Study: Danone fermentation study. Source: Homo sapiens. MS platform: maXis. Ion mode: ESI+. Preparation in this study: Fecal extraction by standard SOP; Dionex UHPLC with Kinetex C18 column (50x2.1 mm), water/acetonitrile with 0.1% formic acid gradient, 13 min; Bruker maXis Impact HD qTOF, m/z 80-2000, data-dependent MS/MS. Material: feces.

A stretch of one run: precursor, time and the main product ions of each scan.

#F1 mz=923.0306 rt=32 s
{"mz_array": [229.9222, 247.9344, 321.9313, 453.9503, 543.9649, 545.9557, 565.9641, 677.9744, 789.9905, 790.9991],
 "intensity_array": [14, 30, 22, 20, 14, 17, 41, 61, 100, 13]}

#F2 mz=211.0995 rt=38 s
{"mz_array": [105.0334, 128.9877, 141.0316, 149.0598, 150.0642, 165.1038, 175.1365, 196.1283, 200.0473, 211.0960],
 "intensity_array": [14, 10, 9, 100, 19, 16, 9, 9, 9, 28]}

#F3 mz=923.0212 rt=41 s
{"mz_array": [247.9330, 250.9117, 321.9302, 453.9529, 565.9637, 677.9794, 678.9648, 789.9903, 790.9955, 923.0149],
 "intensity_array": [8, 9, 10, 12, 21, 38, 7, 52, 11, 100]}

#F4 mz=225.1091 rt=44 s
{"mz_array": [105.0332, 151.1124, 160.9917, 161.9691, 184.9611, 206.9680, 207.1465, 217.0960, 221.0148, 225.1096],
 "intensity_array": [13, 8, 10, 10, 8, 9, 11, 10, 10, 100]}

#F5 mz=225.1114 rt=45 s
{"mz_array": [126.0544, 154.9262, 157.0843, 159.9677, 177.9561, 204.9712, 206.0393, 206.0775, 207.0340, 225.1094],
 "intensity_array": [28, 11, 10, 10, 12, 11, 10, 18, 11, 100]}

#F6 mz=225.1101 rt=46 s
{"mz_array": [87.0418, 105.0342, 109.0708, 126.0546, 128.0431, 156.1377, 157.0843, 159.9681, 183.0441, 225.1113],
 "intensity_array": [6, 9, 6, 7, 6, 6, 7, 16, 9, 100]}

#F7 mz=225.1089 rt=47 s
{"mz_array": [126.0547, 168.0096, 188.0684, 194.0404, 195.0128, 199.9951, 205.0347, 206.0799, 208.1008, 225.1096],
 "intensity_array": [7, 5, 6, 8, 5, 6, 6, 8, 10, 100]}

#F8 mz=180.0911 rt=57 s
{"mz_array": [118.0462, 125.0960, 143.1075, 151.0702, 153.0753, 162.0793, 165.0886, 171.0861, 172.0906, 180.0921],
 "intensity_array": [10, 3, 5, 5, 3, 5, 3, 100, 3, 61]}

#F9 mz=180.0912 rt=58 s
{"mz_array": [118.0476, 125.0950, 127.0510, 144.0637, 159.0342, 162.0788, 168.0371, 171.0854, 177.0431, 180.0910],
 "intensity_array": [14, 13, 9, 7, 4, 9, 3, 100, 3, 91]}

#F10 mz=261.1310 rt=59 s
{"mz_array": [125.0955, 131.9773, 143.1055, 162.0799, 171.0848, 180.0901, 214.2679, 217.0762, 235.0895, 261.1330],
 "intensity_array": [6, 6, 41, 11, 48, 67, 7, 12, 8, 100]}

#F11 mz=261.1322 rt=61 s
{"mz_array": [85.0257, 107.0921, 108.0890, 141.0224, 143.1071, 171.0878, 180.0940, 217.0792, 243.0430, 261.1316],
 "intensity_array": [5, 6, 4, 5, 13, 13, 10, 7, 5, 100]}

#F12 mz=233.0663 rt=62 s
{"mz_array": [111.0208, 118.0635, 158.9274, 161.0733, 174.0580, 190.9610, 205.0799, 209.9376, 215.0214, 216.0287],
 "intensity_array": [53, 65, 69, 61, 57, 67, 53, 57, 100, 61]}

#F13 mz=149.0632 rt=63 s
{"mz_array": [88.9492, 95.0867, 105.0337, 105.0669, 106.0382, 117.0350, 125.0320, 127.0531, 134.0288, 149.0607],
 "intensity_array": [2, 2, 22, 1, 1, 1, 2, 3, 4, 100]}

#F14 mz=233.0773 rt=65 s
{"mz_array": [105.0350, 145.0307, 173.1001, 181.0418, 201.0072, 205.0710, 214.0949, 215.0166, 218.0571, 233.0802],
 "intensity_array": [13, 9, 10, 9, 9, 10, 12, 12, 10, 100]}

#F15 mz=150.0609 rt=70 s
{"mz_array": [88.0146, 104.0080, 105.0343, 106.0370, 122.0084, 126.0458, 132.9493, 134.1066, 135.0534, 150.0627],
 "intensity_array": [8, 11, 85, 24, 8, 29, 9, 7, 10, 100]}

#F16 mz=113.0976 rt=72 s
{"mz_array": [90.9533, 95.0545, 106.9548, 108.9579, 113.0953],
 "intensity_array": [47, 43, 26, 23, 100]}

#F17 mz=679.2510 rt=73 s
{"mz_array": [207.0493, 211.0314, 337.0593, 337.1032, 338.1177, 356.9272, 365.1380, 366.1374, 367.1385, 372.9550],
 "intensity_array": [6, 6, 8, 96, 10, 5, 100, 11, 7, 5]}

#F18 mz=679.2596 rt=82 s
{"mz_array": [337.1054, 338.1060, 365.1370, 366.1417, 367.1393, 419.1937, 464.0735, 465.7781, 475.1357, 666.9394],
 "intensity_array": [43, 16, 100, 30, 7, 5, 4, 5, 5, 4]}

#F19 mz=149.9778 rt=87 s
{"mz_array": [86.9962, 91.0463, 99.0284, 105.0337, 106.0370, 122.0196, 127.0009, 132.0011, 144.9835, 149.9764],
 "intensity_array": [10, 11, 11, 100, 19, 16, 12, 16, 9, 68]}

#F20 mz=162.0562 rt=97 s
{"mz_array": [105.0340, 116.0400, 129.0379, 129.9769, 130.0432, 133.0518, 134.0615, 138.0484, 147.0488, 162.0557],
 "intensity_array": [12, 9, 22, 8, 11, 11, 10, 25, 9, 100]}

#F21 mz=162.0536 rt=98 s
{"mz_array": [105.0359, 116.0494, 134.0618, 138.0437, 143.9870, 144.0455, 150.0689, 151.0654, 162.0565],
 "intensity_array": [6, 5, 9, 21, 4, 13, 7, 7, 100]}

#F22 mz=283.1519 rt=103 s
{"mz_array": [105.0350, 111.1190, 121.1088, 148.0758, 179.1392, 195.1197, 201.9901, 277.0743, 281.1352, 283.1499],
 "intensity_array": [9, 8, 9, 8, 14, 10, 10, 9, 12, 100]}

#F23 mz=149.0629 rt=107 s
{"mz_array": [77.0368, 102.9711, 105.0339, 117.0567, 126.0505, 146.9772, 149.0609],
 "intensity_array": [2, 2, 13, 2, 3, 2, 100]}

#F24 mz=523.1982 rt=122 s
{"mz_array": [209.0823, 245.0691, 320.9724, 337.1056, 338.1111, 426.4390, 442.6664, 463.0667, 498.4972, 507.5044],
 "intensity_array": [8, 6, 6, 100, 15, 6, 6, 6, 6, 15]}

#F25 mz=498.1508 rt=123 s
{"mz_array": [133.0517, 153.0520, 185.0827, 187.0948, 209.0843, 227.0900, 251.1260, 317.1210, 337.1101, 498.1484],
 "intensity_array": [10, 11, 100, 8, 11, 9, 13, 10, 11, 25]}

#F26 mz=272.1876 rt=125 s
{"mz_array": [84.0789, 97.0320, 123.1158, 149.0666, 197.1138, 199.1053, 244.0386, 245.0717, 262.0855, 272.1892],
 "intensity_array": [13, 9, 12, 16, 9, 9, 10, 13, 8, 100]}

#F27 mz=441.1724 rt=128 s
{"mz_array": [132.0762, 185.0480, 219.0901, 224.0302, 259.9302, 293.0649, 334.0972, 421.2152, 439.2287, 441.1789],
 "intensity_array": [9, 9, 9, 10, 8, 10, 8, 11, 14, 100]}

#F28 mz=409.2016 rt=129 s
{"mz_array": [153.0901, 161.0478, 173.0647, 189.0946, 190.0860, 255.0328, 278.1629, 282.0753, 391.1932, 409.2022],
 "intensity_array": [11, 13, 15, 12, 10, 10, 36, 13, 41, 100]}

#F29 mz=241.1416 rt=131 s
{"mz_array": [111.0194, 131.0044, 133.0849, 135.0810, 194.0831, 203.0818, 206.0829, 225.0802, 227.1750, 241.1428],
 "intensity_array": [8, 9, 8, 13, 7, 9, 9, 7, 9, 100]}

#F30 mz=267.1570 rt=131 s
{"mz_array": [143.0756, 149.0960, 185.1133, 209.1340, 220.1153, 228.0852, 233.1537, 251.1271, 252.1113, 267.1589],
 "intensity_array": [9, 8, 8, 8, 7, 7, 7, 7, 8, 100]}
